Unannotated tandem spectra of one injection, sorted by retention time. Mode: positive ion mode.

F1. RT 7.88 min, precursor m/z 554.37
STRONG, >20%: [116.49 153.08 200.95 222.91 239.16 270.98 298.92 303.23 308.91 329.24 330.90 333.16 351.89 363.33 390.86 489.29 533.34 546.11 548.93 551.36 551.64 552.35 552.39 554.37]
WEAK, <20%: [87.00 374.65 545.29]

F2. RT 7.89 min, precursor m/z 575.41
STRONG, >20%: [135.00 158.97 162.94 181.11 216.10 233.13 258.89 267.10 271.29 281.01 297.22 303.20 333.25 348.85 357.14 371.16 371.21 372.16 402.93 432.30 471.33 489.32 515.47 572.35 573.43 573.49 575.41]
WEAK, <20%: [268.57]

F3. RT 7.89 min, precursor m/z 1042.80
STRONG, >20%: [158.97 213.17 226.95 377.27 407.19 430.92 435.23 502.87 563.10 640.50 669.05 691.91 712.70 718.71 984.69]
WEAK, <20%: [226.90 341.20 352.90 362.92 377.17 498.91 686.43 705.69 787.01 795.90 874.61 908.98 979.78]

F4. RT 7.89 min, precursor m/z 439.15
STRONG, >20%: [184.88 185.05 240.91 262.90 263.24 282.09 282.87 329.50 357.15 371.16 374.21 395.19 422.32 437.22 437.26 439.24 439.29]
WEAK, <20%: [371.20]

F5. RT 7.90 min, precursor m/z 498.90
STRONG, >20%: [58.98 82.55 90.97 107.86 119.71 158.96 162.94 178.92 182.90 184.88 184.98 186.99 195.10 227.95 230.92 233.07 296.88 298.91 322.86 341.89 352.68 371.16 405.15 411.27 432.27 456.31 497.24 497.37]

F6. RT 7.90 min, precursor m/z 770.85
STRONG, >20%: [226.95]
WEAK, <20%: [106.74 158.96 162.94 193.08 208.33 210.15 225.67 226.55 232.90 243.94 313.01 357.15 360.63 361.22 362.93 374.83 409.25 429.18 440.16 504.77 586.76 599.53 668.55 701.42 721.03 769.17 771.01]

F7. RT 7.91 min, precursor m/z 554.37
STRONG, >20%: [142.28 142.94 170.39 195.10 197.12 219.12 221.60 230.93 269.14 269.40 273.16 279.12 280.91 281.00 308.91 338.90 360.83 385.18 488.23 550.62 551.35 552.06 554.31 554.37 554.50]
WEAK, <20%: [341.17 371.26 511.38]

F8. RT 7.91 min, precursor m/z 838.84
STRONG, >20%: [90.98 158.96 190.06 196.11 226.95 357.15 362.93 430.92 434.80 526.82 528.82 647.83]
WEAK, <20%: [100.49 135.01 159.96 205.04 231.93 264.08 331.23 336.27 363.94 371.14 392.05 715.64 784.61 816.73 836.76 838.52]

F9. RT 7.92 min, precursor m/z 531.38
STRONG, >20%: [80.41 193.12 224.10 226.96 246.92 277.19 283.63 307.14 342.27 362.05 365.16 390.31 401.21 431.32 441.33 443.38 466.32 466.81 482.39 487.34 488.26 496.31 496.34 526.87 529.31 529.40 531.31 531.40]

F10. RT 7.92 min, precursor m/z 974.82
STRONG, >20%: [90.97 115.40 131.62 158.97 203.08 226.95 226.98 227.96 252.89 362.93 372.19 406.32 430.90 472.37 473.29 498.91 502.88 570.87 671.29 706.76 712.16 728.94 739.83]
WEAK, <20%: [340.68 360.07 503.40 634.87 722.79]

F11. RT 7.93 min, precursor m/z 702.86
STRONG, >20%: [158.96 226.95]
WEAK, <20%: [60.26 74.00 105.31 123.12 181.09 227.00 249.15 251.12 294.93 371.17 373.10 428.31 434.93 475.29 475.33 541.36 541.81 547.43 559.46 561.37 582.91 617.54 618.69 653.43 699.67 700.45]

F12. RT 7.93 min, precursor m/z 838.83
STRONG, >20%: [158.96 226.95 226.98 231.63 301.21 362.92 430.91]
WEAK, <20%: [56.62 65.62 77.04 91.98 119.16 160.27 193.08 195.17 204.69 227.96 294.93 320.29 364.93 401.31 461.32 498.90 577.81 605.24 652.83 653.22 722.04]

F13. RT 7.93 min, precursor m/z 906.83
STRONG, >20%: [67.42 104.60 135.01 158.96 220.94 226.95 227.95 263.12 294.94 362.93 402.78 430.90 430.93 436.94 441.37 453.88 498.93 505.30 571.36 587.54 623.27 637.51 647.23 760.64 794.94 866.94 877.11 900.92]

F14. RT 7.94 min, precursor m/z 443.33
STRONG, >20%: [111.04 226.95 330.25 353.23 443.20 443.27 443.34]
WEAK, <20%: [72.31 128.95 166.55 229.11 263.14 387.23 399.24 405.35 443.64]

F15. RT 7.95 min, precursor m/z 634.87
STRONG, >20%: [92.70 112.62 135.11 158.96 162.94 163.58 195.10 222.91 226.95 226.99 227.94 228.95 267.12 277.10 359.39 369.31 372.24 406.23 430.98 464.26 475.34 479.89 488.85 545.39 577.25 598.91 631.46 631.56]

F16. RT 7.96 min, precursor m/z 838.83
STRONG, >20%: [46.40 81.87 135.07 158.96 226.95 226.99 227.95 294.94 362.92]
WEAK, <20%: [94.63 133.12 146.12 177.65 245.89 253.11 302.15 336.92 372.22 430.91 439.23 447.28 447.34 498.93 608.84 734.86 808.55 836.55 838.76]

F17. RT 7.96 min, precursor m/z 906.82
STRONG, >20%: [129.65 155.15 223.15 226.95 276.19 362.92 385.18 430.90 444.87 469.35 614.76 665.58 713.97 800.38 842.54]
WEAK, <20%: [208.10 227.95 294.92 368.80 498.91 566.86 635.89 652.84 698.76 702.36 703.41 713.65 904.51]

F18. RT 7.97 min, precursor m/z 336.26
STRONG, >20%: [72.48 109.10 126.57 127.03 136.11 150.10 152.11 157.97 194.08 195.09 224.13 307.21]
WEAK, <20%: [105.92 128.17 137.11 137.22 157.73 181.08 194.82 210.05 223.08 224.56 225.13 225.38 226.14 336.26]

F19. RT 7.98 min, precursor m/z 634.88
STRONG, >20%: [54.82 90.98 91.06 158.96 163.01 226.95 263.12 337.02 393.09 395.09 581.24 592.71]
WEAK, <20%: [147.11 159.08 160.70 166.05 167.06 217.10 224.08 239.06 246.38 254.33 257.07 265.11 337.06 490.83 526.20 599.41]

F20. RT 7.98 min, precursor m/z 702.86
STRONG, >20%: [158.96 226.95 659.29 660.29 661.30]
WEAK, <20%: [50.57 55.43 59.84 63.24 227.95 228.97 357.15 383.33 405.21 447.24 459.85 463.26 469.33 569.43 585.48 589.43 599.90 661.44 662.47 664.62 678.43 699.46 699.98]

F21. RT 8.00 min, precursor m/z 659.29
STRONG, >20%: [659.29]
WEAK, <20%: [64.05 182.06 185.89 200.95 217.04 220.61 235.50 252.88 306.84 319.22 337.01 338.03 383.14 391.16 392.17 393.18 434.48 439.20 459.23 543.38 595.46 652.33 656.76 657.59 659.42 659.49 659.65]

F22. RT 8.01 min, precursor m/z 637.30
STRONG, >20%: [147.12 337.02 393.09 525.18 526.18 581.24 582.25]
WEAK, <20%: [87.40 95.54 105.07 112.58 115.06 119.08 158.97 163.02 226.95 239.05 254.98 295.11 338.03 355.03 395.08 469.11 469.18 525.24 583.24 622.88 637.29]

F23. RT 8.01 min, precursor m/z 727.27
STRONG, >20%: [659.29 660.29]
WEAK, <20%: [169.04 261.10 305.17 320.86 322.59 329.86 373.21 391.16 392.20 403.85 469.81 480.85 509.82 597.38 637.10 638.85 659.37 661.30 662.29 677.28 685.43 687.44 700.59 710.20 727.46 727.50]

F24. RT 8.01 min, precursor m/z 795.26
STRONG, >20%: [659.29 660.30]
WEAK, <20%: [158.97 174.94 217.08 226.97 227.96 230.93 252.91 271.12 307.15 337.24 357.13 387.13 409.91 414.80 489.32 516.50 548.85 553.82 660.41 661.29 727.28 730.48 759.52 765.54 793.52 795.05]

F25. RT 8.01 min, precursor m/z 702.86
STRONG, >20%: [659.29 660.29]
WEAK, <20%: [158.96 226.95 294.95 661.29 662.29 663.35 677.30]

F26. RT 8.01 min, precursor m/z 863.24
STRONG, >20%: [79.06 90.98 120.99 155.64 158.96 167.04 223.13 224.19 225.11 226.95 226.97 234.10 301.23 320.87 363.93 372.16 389.84 407.81 411.13 456.85 659.29 660.30 661.29 678.80 734.33 747.42 829.52 861.54]

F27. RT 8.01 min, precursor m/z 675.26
STRONG, >20%: [137.06 147.11 151.04 200.96 233.11 253.13 264.22 265.95 302.87 337.02 339.16 342.87 351.17 393.08 409.26 430.69 470.12 470.21 476.79 485.83 581.24 637.30 638.32 642.76 642.93 672.52 672.93 673.48]

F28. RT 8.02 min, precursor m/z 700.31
STRONG, >20%: [226.95 659.29 660.29 661.30]
WEAK, <20%: [158.96 582.24 598.92 660.40 677.30]

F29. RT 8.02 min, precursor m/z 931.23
STRONG, >20%: [74.67 106.84 120.06 150.98 158.13 158.97 184.91 200.94 226.95 227.96 269.11 293.13 293.18 298.44 320.87 381.25 437.96 502.84 517.36 642.84 659.29 660.29 690.61 727.27 728.29 736.72 772.82 860.52]

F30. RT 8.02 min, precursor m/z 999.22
STRONG, >20%: [158.96 159.96 181.09 181.34 184.89 207.04 226.95 291.21 301.21 313.00 328.09 337.23 359.20 363.23 366.24 385.89 387.16 456.84 601.27 659.29 659.41 660.30 719.40 727.28 728.31 790.57 845.69 997.62]

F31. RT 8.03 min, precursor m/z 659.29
STRONG, >20%: [659.29]
WEAK, <20%: [57.74 158.96 184.89 202.90 207.10 223.07 242.07 261.13 277.15 281.16 284.26 291.18 298.92 321.12 330.19 352.16 373.16 383.13 391.17 392.17 409.18 439.20 452.39 532.80 597.33 657.10 659.52]

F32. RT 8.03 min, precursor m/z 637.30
STRONG, >20%: [131.08 140.61 143.10 147.12 151.01 151.14 158.96 161.13 163.01 226.95 239.05 260.99 273.11 280.22 301.11 307.12 331.01 337.02 338.03 357.89 393.08 413.05 470.16 471.16 525.18 581.24 582.25 634.42]

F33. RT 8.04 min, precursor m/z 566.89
STRONG, >20%: [61.90 87.06 137.06 158.96 162.05 165.08 200.96 221.08 223.13 226.95 227.96 228.96 230.92 239.86 262.11 282.28 317.18 323.18 330.72 360.88 374.83 431.07 503.33 532.35 549.32 564.25 564.37 565.29]

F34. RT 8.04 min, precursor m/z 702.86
STRONG, >20%: [158.96 226.95 313.22 659.29 660.30]
WEAK, <20%: [48.09 98.32 129.67 159.97 209.08 235.13 275.08 361.27 367.88 371.17 426.57 492.86 534.33 537.79 587.24 613.58 656.35 661.56 664.35 669.45 700.48 700.65 702.47]

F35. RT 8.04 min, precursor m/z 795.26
STRONG, >20%: [164.08 216.92 219.09 226.95 254.88 298.91 317.91 320.86 345.21 362.36 364.85 404.94 406.88 425.84 442.00 448.18 485.38 500.83 523.61 568.81 587.38 593.32 614.53 632.39 659.29 661.54 677.31 795.49]

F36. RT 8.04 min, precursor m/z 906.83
STRONG, >20%: [226.95]
WEAK, <20%: [90.97 106.62 106.95 130.33 158.96 161.01 164.42 222.17 253.14 267.14 271.08 289.14 294.94 297.06 352.91 401.40 427.28 430.91 431.00 431.92 446.27 523.32 549.40 709.66 748.69 794.65 842.70]

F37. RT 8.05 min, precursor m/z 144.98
STRONG, >20%: [103.96 104.96 105.96 117.05 121.97 131.96 133.96]
WEAK, <20%: [132.48]

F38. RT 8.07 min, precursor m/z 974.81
STRONG, >20%: [158.96 164.93 166.60 211.96 226.95 231.16 336.20 362.95 498.91 592.88 689.54 770.86 939.12]
WEAK, <20%: [201.61 226.99 243.94 430.91 432.92 442.82 467.34 497.28 507.15 564.85 619.50 645.10 720.44 724.92 796.74]

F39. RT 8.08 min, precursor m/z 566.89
STRONG, >20%: [158.96 226.95]
WEAK, <20%: [90.98 146.69 181.08 227.95 235.13 236.13 267.16 289.13 294.94 298.93 299.20 324.84 346.84 359.90 377.22 401.27 412.29 434.88 435.29 477.31 511.33 533.85 547.03 563.35 564.32 564.40]

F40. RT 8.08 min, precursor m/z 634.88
STRONG, >20%: [158.96 226.95 227.95 309.67 336.61 404.83 445.35 513.10 577.35 606.39 609.74 614.74]
WEAK, <20%: [71.34 85.11 150.81 216.92 263.20 284.88 305.17 305.23 337.11 353.26 391.20 573.41 598.91 610.43 631.54 635.11]

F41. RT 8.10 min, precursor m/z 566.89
STRONG, >20%: [90.98 158.96 160.96 226.94 231.05 235.13 505.39 533.34]
WEAK, <20%: [70.04 84.43 105.92 123.81 161.14 227.96 228.96 277.15 291.19 331.19 357.26 362.92 367.19 382.98 428.22 431.85 456.87 491.33 506.32 527.29]

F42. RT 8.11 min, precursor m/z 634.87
STRONG, >20%: [111.12 117.30 158.97 226.95 445.28 554.88 558.40 564.70 631.45]
WEAK, <20%: [158.99 201.05 255.17 281.13 294.86 297.10 362.91 378.81 393.09 402.53 487.36 491.32 497.75 557.35 576.44 581.25 598.90 599.50 605.44]

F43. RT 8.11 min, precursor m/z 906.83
STRONG, >20%: [75.71 90.01 109.26 128.32 226.95 227.95 275.16 294.93 336.15 362.93 430.91 430.99 441.79 498.90 529.52 601.35 608.27 634.86 639.06 695.07 735.53 865.83]
WEAK, <20%: [253.43 267.00 480.81 610.76 625.53 872.58]

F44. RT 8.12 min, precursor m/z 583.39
STRONG, >20%: [133.10 222.91 242.93 359.17 371.82 583.39]
WEAK, <20%: [158.96 223.91 244.90 251.13 276.21 296.13 314.88 330.89 331.90 333.18 338.17 350.91 351.24 366.90 388.81 395.25 405.31 409.27 475.12 483.37 577.22 580.26]

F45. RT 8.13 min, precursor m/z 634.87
STRONG, >20%: [158.96 226.95]
WEAK, <20%: [56.27 99.05 101.06 123.05 144.93 157.08 158.99 160.97 184.97 197.64 209.01 290.10 321.91 334.15 352.68 358.90 364.88 372.17 388.32 393.11 393.14 424.75 425.12 489.29 608.73 616.77]

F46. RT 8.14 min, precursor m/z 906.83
STRONG, >20%: [158.96 226.95 362.92]
WEAK, <20%: [92.95 99.88 102.68 197.09 205.63 226.98 227.96 269.79 271.02 273.20 294.94 323.21 365.23 371.17 424.30 427.25 430.91 430.98 572.78 584.78 601.05 649.77 656.78 656.84 903.66]

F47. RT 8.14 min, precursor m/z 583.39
STRONG, >20%: [300.25 370.88 382.23 583.39]
WEAK, <20%: [59.04 78.95 116.09 135.05 184.89 211.10 222.90 227.97 244.89 312.34 348.90 366.83 383.25 392.85 412.84 449.61 472.30 513.35 521.83 525.41 559.37 581.80 583.26 583.34]

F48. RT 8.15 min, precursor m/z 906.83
STRONG, >20%: [85.14 158.96 194.68 196.79 199.09 226.95 295.94 312.98 345.30 362.93 414.27 430.91 511.84 523.77 585.54 694.01 902.60]
WEAK, <20%: [137.41 269.28 282.94 330.87 355.15 371.17 418.08 422.24 431.92 503.31 906.48]

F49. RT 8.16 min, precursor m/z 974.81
STRONG, >20%: [65.30 71.45 97.19 158.97 169.82 205.68 216.91 226.95 227.96 244.51 273.58 276.21 317.20 325.06 329.24 351.95 362.93 375.25 430.91 435.17 469.84 478.83 487.45 503.37 507.13 577.31 646.88 972.67]

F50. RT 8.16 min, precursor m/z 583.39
STRONG, >20%: [242.92 583.39 583.73]
WEAK, <20%: [158.97 175.03 181.09 206.12 219.14 226.96 234.16 243.95 312.87 315.21 330.89 371.15 393.21 404.85 406.86 419.24 452.81 473.88 505.39 512.79 515.33 580.50 580.58 581.35 583.25]

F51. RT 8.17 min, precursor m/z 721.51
STRONG, >20%: [106.95 113.06 175.97 177.05 222.09 226.95 230.93 248.37 257.05 263.89 277.18 301.11 325.28 342.32 365.15 371.16 385.80 422.85 437.27 460.83 646.43 674.80 685.45 685.93 719.34 719.41 719.47 721.51]

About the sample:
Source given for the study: Actinomyces
Mass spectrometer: maXis
Dataset: ICBG Stuffs Upload
Tags: proteomics
